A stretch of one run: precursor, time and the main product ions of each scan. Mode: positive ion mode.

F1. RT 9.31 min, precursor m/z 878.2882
strong (>30%): 433.0696 467.0977 541.1189 542.1198
medium (5-30%): 299.0502 355.0604 356.0617 359.0480 360.0470 434.0712 435.0668 468.0973 469.0959 543.1175 544.1152 615.1407 616.1408 617.1347

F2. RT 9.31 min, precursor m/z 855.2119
strong (>30%): 855.2108
medium (5-30%): 299.0503 355.0608 356.0606 357.0590 359.0204 371.0930 372.0935 373.0907
weak (<5%): 223.0476 284.9970 300.0500 301.0475 358.0596 360.0202 361.0179 429.0827 431.0806

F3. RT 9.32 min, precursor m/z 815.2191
strong (>30%): 239.0794 299.0495 355.0602
medium (5-30%): 149.0220 167.0341 221.0683 225.0259 240.0805 266.9857 281.0386 284.9969 300.0509 301.0480 341.0079 356.0620 357.0595 359.0199 415.0299

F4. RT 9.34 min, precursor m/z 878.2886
strong (>30%): 467.0967 541.1185 542.1200 543.1171
medium (5-30%): 285.0241 355.0618 359.0478 360.0491 361.0471 433.0694 434.0727 435.0686 468.0978 469.0979 544.1185 615.1408 616.1390
weak (<5%): 371.0913

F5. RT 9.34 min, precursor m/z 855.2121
strong (>30%): 855.2116
medium (5-30%): 223.0470 284.9968 299.0502 355.0610 356.0617 357.0588 358.0597 359.0201 360.0209 361.0188 371.0928 372.0927 373.0903 431.0807
weak (<5%): 300.0508 301.0477 429.0829

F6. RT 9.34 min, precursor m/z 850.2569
strong (>30%): 299.0496 355.0609 356.0614 359.0195 371.0918
medium (5-30%): 223.0478 225.0272 281.0377 284.9972 297.0701 341.0083 357.0600 360.0206 372.0941 373.0861 429.0825 430.0837 445.1148

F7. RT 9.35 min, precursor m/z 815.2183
strong (>30%): 239.0789 299.0502 355.0602 356.0622 359.0199
medium (5-30%): 149.0226 167.0352 221.0677 225.0262 240.0808 266.9836 281.0378 284.9982 300.0494 301.0487 357.0573 360.0202 415.0295

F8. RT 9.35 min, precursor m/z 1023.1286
strong (>30%): 855.2109 856.2144 857.2100 858.2076
medium (5-30%): 859.2075 860.2234

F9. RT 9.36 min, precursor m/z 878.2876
strong (>30%): 359.0492 467.0990 541.1181 542.1224 543.1183
medium (5-30%): 200.9352 226.9323 355.0591 356.0631 433.0715 434.0716 435.0659 468.0973 469.0987 544.1063 545.1148 615.1380 616.1370

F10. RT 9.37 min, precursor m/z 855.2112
strong (>30%): 855.2104
medium (5-30%): 284.9981 299.0503 355.0610 356.0618 357.0597 359.0195 360.0187 371.0898
weak (<5%): 167.0359 281.0413 301.0429 358.0604 361.0240 372.0947 373.0898 430.0823 431.0817

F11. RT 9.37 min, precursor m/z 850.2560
strong (>30%): 299.0494 355.0619 371.0925
medium (5-30%): 223.0469 224.0472 225.0288 266.9827 284.9980 300.0503 341.0085 356.0615 357.0616 359.0209 360.0229 372.0988 373.0791 429.0828 430.0846

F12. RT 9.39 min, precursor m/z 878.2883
strong (>30%): 467.0989 541.1204
medium (5-30%): 190.8824 299.0512 355.0620 357.0582 359.0464 361.0453 369.7802 429.0800 433.0718 434.0664 435.0624 468.0954 542.1190 543.1184 544.1160 615.1340

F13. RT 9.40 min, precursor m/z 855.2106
strong (>30%): 855.2104
medium (5-30%): 299.0516 355.0596 356.0632 357.0586 358.0588 359.0229 361.0190 371.0920 429.0916
weak (<5%): 216.9041 223.0440 224.0449 226.9294 284.9904 301.0467 343.0029 373.0999

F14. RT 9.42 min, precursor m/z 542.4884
strong (>30%): 542.4889
medium (5-30%): 539.5330
weak (<5%): 80.9185 90.9464 184.8686 200.9327 204.0453 226.9397 238.8929 241.0848 256.2491 282.2325 373.1871 386.9597 499.1856

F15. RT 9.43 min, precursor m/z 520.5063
strong (>30%): 282.2663
medium (5-30%): 158.9421 283.2709 520.5068
weak (<5%): 109.0745 127.0866 184.8668

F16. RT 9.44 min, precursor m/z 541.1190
strong (>30%): 541.1181
medium (5-30%): 200.9352 538.5300 539.5361
weak (<5%): 90.9485 149.0220 151.0184 184.8747 256.2476 281.0417 282.0429 282.2705 283.2708 299.0466 300.0481 301.0466 302.0457 417.0261

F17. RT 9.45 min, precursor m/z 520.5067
strong (>30%): 282.2657
medium (5-30%): 158.9410 281.0401 283.2699 300.0477 520.5091
weak (<5%): 107.9402 299.0509

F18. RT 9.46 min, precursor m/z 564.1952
strong (>30%): 90.9477 158.9430 282.2673 310.2988
medium (5-30%): 80.9159 184.8696 190.8830 226.9350 281.2793 283.2679 311.3052 339.1791 520.5020 521.5078 561.1343 561.3477 561.3956 561.5280

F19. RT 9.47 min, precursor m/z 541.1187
strong (>30%): 541.1182
medium (5-30%): 282.2670 301.0490 538.5325 539.5337
weak (<5%): 80.9185 140.0438 151.0195 158.9428 169.0299 200.9316 239.0783 281.0384 282.0378 283.0417 283.2704 299.0501 300.0503

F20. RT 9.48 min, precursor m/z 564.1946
strong (>30%): 90.9477 158.9422 226.9343 282.2667 520.5075
medium (5-30%): 80.9183 162.9770 184.8659 266.2738 281.2841 283.2682 299.2935 310.2964 311.2990 327.3292 521.5161 561.4002 561.5156

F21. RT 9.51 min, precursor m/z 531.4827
strong (>30%): 158.9417 531.4822
medium (5-30%): 90.9473 226.9350
weak (<5%): 107.9387 133.9577 156.9660 162.9769 200.9349 229.0652 529.3585 529.4515

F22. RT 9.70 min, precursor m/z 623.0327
strong (>30%): 477.9839 540.0026 623.0322
medium (5-30%): 125.9661 158.9420 289.9316 290.9135 331.9462 351.9500 393.9631 395.9578 413.9711 415.9686 455.9851 457.9865 475.9897 541.0062 558.0153

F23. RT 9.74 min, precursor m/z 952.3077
strong (>30%): 433.0706 467.0966 541.1191 542.1198 543.1172
medium (5-30%): 359.0490 434.0695 435.0682 436.0694 468.1003 469.0972 507.0924 508.0932 509.0933 544.1161 615.1422 616.1422 617.1419

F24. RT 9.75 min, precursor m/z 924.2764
strong (>30%): 299.0496 355.0613 356.0630 359.0207 371.0930 429.0834
medium (5-30%): 223.0476 281.0382 284.9969 297.0714 341.0095 357.0593 360.0219 372.0937 373.0881 430.0843 431.0826 445.1156

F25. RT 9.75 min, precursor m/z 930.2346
strong (>30%): 355.0614 357.0586 930.2333
medium (5-30%): 223.0482 284.9976 299.0480 301.0494 356.0618 358.0588 359.0188 360.0205 361.0176 371.0930 372.0938 373.0910 429.0815 430.0822 431.0844

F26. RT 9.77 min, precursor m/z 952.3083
strong (>30%): 433.0696 541.1185 542.1199 543.1158
medium (5-30%): 355.0612 359.0466 429.0821 434.0705 435.0667 467.0979 468.0995 469.0958 507.0914 508.0903 544.1172 615.1402 616.1407 617.1375

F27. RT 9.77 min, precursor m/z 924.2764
strong (>30%): 355.0608 356.0617 359.0198 371.0930 429.0831
medium (5-30%): 223.0470 281.0379 284.9975 297.0706 299.0504 341.0087 357.0585 360.0203 372.0948 373.0862 430.0841 431.0810 445.1140

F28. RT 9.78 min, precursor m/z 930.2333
strong (>30%): 355.0611 356.0619 357.0598 930.2333
medium (5-30%): 223.0471 284.9966 299.0509 300.0521 358.0586 359.0201 360.0203 361.0182 371.0938 372.0935 373.0914 429.0837 430.0837 431.0807

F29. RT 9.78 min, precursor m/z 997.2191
strong (>30%): 433.0706 541.1184 542.1189 929.2318 930.2343 931.2322
medium (5-30%): 359.0457 434.0700 467.0966 468.0998 507.0920 543.1167 544.1193 615.1409 616.1403 617.1395 932.2288 933.2299

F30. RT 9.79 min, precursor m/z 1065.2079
strong (>30%): 929.2338 930.2322 931.2314 932.2302
medium (5-30%): 541.1209 933.2301 934.2289

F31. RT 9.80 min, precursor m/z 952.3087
strong (>30%): 433.0687 541.1193 542.1202 543.1177
medium (5-30%): 355.0620 434.0719 435.0692 467.0969 468.0985 507.0924 508.0914 544.1166 615.1396 616.1417 617.1334
weak (<5%): 285.0266 359.0201

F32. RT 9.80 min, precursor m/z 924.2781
strong (>30%): 299.0497 355.0614 356.0613 359.0199 371.0928
medium (5-30%): 223.0471 281.0395 284.9989 297.0709 341.0093 357.0614 360.0187 361.0188 372.0950 373.0880 429.0824 430.0824 445.1154

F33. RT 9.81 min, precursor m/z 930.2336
strong (>30%): 930.2333
medium (5-30%): 226.9353 299.0480 301.0473 355.0600 356.0629 357.0608 358.0612 359.0201 359.0556 361.0168 371.0947 373.0868 430.0788 431.0825
weak (<5%): 223.0460 342.0123 360.0199

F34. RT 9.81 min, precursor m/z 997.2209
strong (>30%): 433.0691 541.1193 542.1182 543.1195 929.2355 930.2276 931.2286 932.2304
medium (5-30%): 226.9353 434.0709 467.0983 468.0997 507.0868 544.1244 615.1339 616.1332 617.1378 933.2320

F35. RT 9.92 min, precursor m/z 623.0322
strong (>30%): 540.0030 623.0310
medium (5-30%): 158.9409 226.9363 349.9526 393.9676 413.9746 415.9676 455.9886 457.9784 475.9901 477.9865 541.0071 558.0172 621.4154
weak (<5%): 90.9485 351.9468 373.9562

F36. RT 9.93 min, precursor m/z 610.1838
strong (>30%): 239.0792 284.9970 299.0497 355.0605 356.0615
medium (5-30%): 73.0150 149.0224 167.0346 221.0682 240.0801 266.9864 281.0380 285.9983 300.0497 357.0598 400.9786 415.0280 418.9873

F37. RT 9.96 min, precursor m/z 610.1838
strong (>30%): 239.0793 284.9965 299.0498 355.0608 356.0607
medium (5-30%): 73.0156 149.0222 167.0345 221.0678 240.0809 266.9851 281.0375 285.9977 300.0503 357.0585 400.9776 415.0298 418.9897

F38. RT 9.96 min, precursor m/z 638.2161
strong (>30%): 158.9424 200.9353 226.9337
medium (5-30%): 90.9469 175.0136 184.8764 216.9032 263.8903 298.9629 310.2910 336.9080 355.0630 356.0663 362.9216 437.1783 635.1102 635.4111 636.1093

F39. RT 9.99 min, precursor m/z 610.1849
strong (>30%): 239.0796 284.9970 299.0504 355.0608 356.0618
medium (5-30%): 73.0152 147.0428 149.0223 167.0343 221.0680 240.0809 266.9852 281.0388 300.0511 357.0586 400.9787 415.0298 418.9887

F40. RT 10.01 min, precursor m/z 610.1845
strong (>30%): 239.0780 284.9978 299.0501 355.0612 356.0631
medium (5-30%): 73.0147 149.0221 167.0352 200.9336 221.0658 240.0810 266.9843 281.0374 285.9966 357.0597 400.9783 415.0322 418.9895

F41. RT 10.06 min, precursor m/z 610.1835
strong (>30%): 200.9326 239.0797 284.9949 299.0508 355.0595 356.0662
medium (5-30%): 90.9467 158.9415 221.0688 226.9352 240.0794 266.9843 281.0375 300.0502 357.0558 400.9708 415.0205 418.9870

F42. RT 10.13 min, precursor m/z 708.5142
strong (>30%): 495.2627 551.3268 552.3306 607.3905 608.3943 663.4550 664.4573
medium (5-30%): 439.1979 496.2657 553.3340 609.4013 665.4620
weak (<5%): 497.2713

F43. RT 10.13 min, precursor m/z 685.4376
strong (>30%): 685.4373
weak (<5%): 226.9335

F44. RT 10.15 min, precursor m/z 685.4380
strong (>30%): 685.4380

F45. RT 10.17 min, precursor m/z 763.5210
strong (>30%): 101.0428 226.9353
medium (5-30%): 102.1011 158.9422 216.9057 352.8850

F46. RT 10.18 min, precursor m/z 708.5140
strong (>30%): 495.2626 496.2657 551.3261 552.3297 607.3902 608.3939 663.4542 664.4568
medium (5-30%): 439.2000 497.2687 553.3332 609.3965 665.4572
weak (<5%): 200.9330 440.1968

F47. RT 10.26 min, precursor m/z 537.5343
strong (>30%): 282.2663
medium (5-30%): 281.2823 283.2696 299.2941

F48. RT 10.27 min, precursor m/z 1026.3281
strong (>30%): 541.1176 542.1196 543.1180 615.1383
medium (5-30%): 355.0583 359.0169 371.0906 433.0718 467.0977 468.0962 469.0887 507.0918 508.0980 509.0958 544.1185 616.1398 689.1599 1023.2171

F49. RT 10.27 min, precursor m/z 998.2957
strong (>30%): 355.0610 356.0622 371.0923 429.0833
medium (5-30%): 223.0462 281.0389 284.9972 297.0710 299.0506 341.0084 357.0572 359.0196 360.0200 372.0924 373.0897 430.0825 431.0810 445.1142

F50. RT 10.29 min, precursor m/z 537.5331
strong (>30%): 282.2659
medium (5-30%): 281.2820 283.2699 299.2938
weak (<5%): 300.2983 537.5320

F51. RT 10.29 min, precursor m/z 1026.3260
strong (>30%): 541.1165 542.1183 543.1167
medium (5-30%): 355.0593 371.0903 433.0697 467.0972 468.0982 469.0917 507.0898 508.0914 544.1166 581.1105 583.1113 615.1412 616.1396 617.1382 1023.2254

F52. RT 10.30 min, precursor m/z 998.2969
strong (>30%): 299.0497 355.0605 356.0606 359.0204 371.0928 429.0822
medium (5-30%): 223.0473 281.0378 284.9975 341.0078 357.0588 360.0203 372.0929 373.0856 430.0833 431.0809 445.1145 503.1047

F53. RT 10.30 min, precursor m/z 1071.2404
strong (>30%): 507.0909 541.1180 542.1193 543.1161 615.1405 1003.2518 1004.2532 1005.2508 1006.2502
medium (5-30%): 433.0697 467.0979 508.0897 509.0890 544.1169 581.1102 616.1389 617.1375 1007.2510

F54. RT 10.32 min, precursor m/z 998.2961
strong (>30%): 355.0605 356.0619 359.0190 371.0923 429.0829
medium (5-30%): 223.0477 281.0371 284.9970 299.0487 300.0515 341.0113 357.0602 360.0212 372.0931 373.0908 430.0804 431.0817 445.1147

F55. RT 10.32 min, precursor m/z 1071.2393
strong (>30%): 507.0914 541.1189 542.1184 1003.2551 1004.2516 1005.2495
medium (5-30%): 433.0697 467.0968 508.0921 509.0859 543.1161 581.1124 615.1416 616.1434 617.1353 689.1541 1006.2545 1007.2482

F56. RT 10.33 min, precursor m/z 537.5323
strong (>30%): 282.2666
medium (5-30%): 281.2826 283.2711 299.2937
weak (<5%): 200.9341 300.2952

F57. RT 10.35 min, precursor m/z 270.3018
strong (>30%): 186.2023 270.3007
medium (5-30%): 226.2336
weak (<5%): 83.0576 86.0685 132.9619 187.2035 268.2527

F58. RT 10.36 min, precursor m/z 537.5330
strong (>30%): 282.2664
medium (5-30%): 200.9326 281.2839 283.2704 299.2954

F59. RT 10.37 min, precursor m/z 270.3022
strong (>30%): 186.2026 270.3015
medium (5-30%): 226.2360
weak (<5%): 83.0555 102.0988 114.1012 148.0628 158.1686 184.1880 187.2079 227.2383

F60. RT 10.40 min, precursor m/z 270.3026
strong (>30%): 270.3018
medium (5-30%): 186.2020 187.2033 226.2365
weak (<5%): 69.0380 83.0562 230.1246 268.2472

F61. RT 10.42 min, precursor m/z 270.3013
strong (>30%): 186.2024 270.3010
medium (5-30%): 226.2368
weak (<5%): 83.0555 102.1001 114.1011 187.2036 227.2411 230.1177 254.2331

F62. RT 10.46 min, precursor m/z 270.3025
strong (>30%): 186.2035 270.3017
medium (5-30%): 184.1883 187.2047 226.2365
weak (<5%): 102.0984 132.9632 227.2388

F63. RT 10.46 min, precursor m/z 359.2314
strong (>30%): 359.2294
medium (5-30%): 90.9505 158.9393 226.9388 357.2008
weak (<5%): 226.9128

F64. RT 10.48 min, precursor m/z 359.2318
strong (>30%): 359.2312
medium (5-30%): 90.9472 158.9415 357.1986

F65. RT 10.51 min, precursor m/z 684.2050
strong (>30%): 225.0270 239.0798 355.0615 359.0209 360.0204 429.0834 430.0828
medium (5-30%): 147.0419 149.0202 167.0349 221.0672 285.0010 299.0514 341.0070 356.0621 357.0606 361.0183 431.0799

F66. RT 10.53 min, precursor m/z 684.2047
strong (>30%): 239.0788 341.0070 355.0610 359.0213 429.0823
medium (5-30%): 149.0224 167.0338 221.0680 225.0269 284.9983 299.0494 342.0096 356.0617 357.0587 360.0191 361.0202 430.0851 431.0811

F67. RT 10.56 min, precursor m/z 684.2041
strong (>30%): 225.0264 239.0795 341.0081 355.0597 359.0181 360.0192 429.0815
medium (5-30%): 149.0231 167.0346 221.0678 240.0796 281.0370 284.9967 299.0481 356.0609 361.0183 400.9754 430.0831

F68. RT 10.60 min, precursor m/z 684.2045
strong (>30%): 158.9391 167.0358 226.9344 239.0773 341.0076 355.0597 359.0190 360.0192 429.0814
medium (5-30%): 175.0128 207.0128 225.0267 285.0027 356.0595 357.0555 418.9865 430.0852 489.0617

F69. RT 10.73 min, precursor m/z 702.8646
strong (>30%): 226.9352
medium (5-30%): 90.9474 158.9424 294.9303 362.9193

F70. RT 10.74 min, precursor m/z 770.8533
strong (>30%): 226.9356
medium (5-30%): 158.9418 294.9272 362.9170 430.9065
weak (<5%): 90.9471

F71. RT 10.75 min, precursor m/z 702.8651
strong (>30%): 158.9428 226.9346
medium (5-30%): 294.9247 362.9157

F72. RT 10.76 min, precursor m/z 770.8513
strong (>30%): 226.9346
medium (5-30%): 158.9417 294.9266 362.9188 430.9074

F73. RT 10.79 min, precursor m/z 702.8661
strong (>30%): 226.9349
medium (5-30%): 90.9479 158.9425 362.9157
weak (<5%): 294.9263

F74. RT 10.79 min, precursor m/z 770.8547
strong (>30%): 226.9352
medium (5-30%): 158.9426 294.9267 362.9157 430.9105
weak (<5%): 227.9383

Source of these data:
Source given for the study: Rivulariaceae
Mass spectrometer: maXis
Method: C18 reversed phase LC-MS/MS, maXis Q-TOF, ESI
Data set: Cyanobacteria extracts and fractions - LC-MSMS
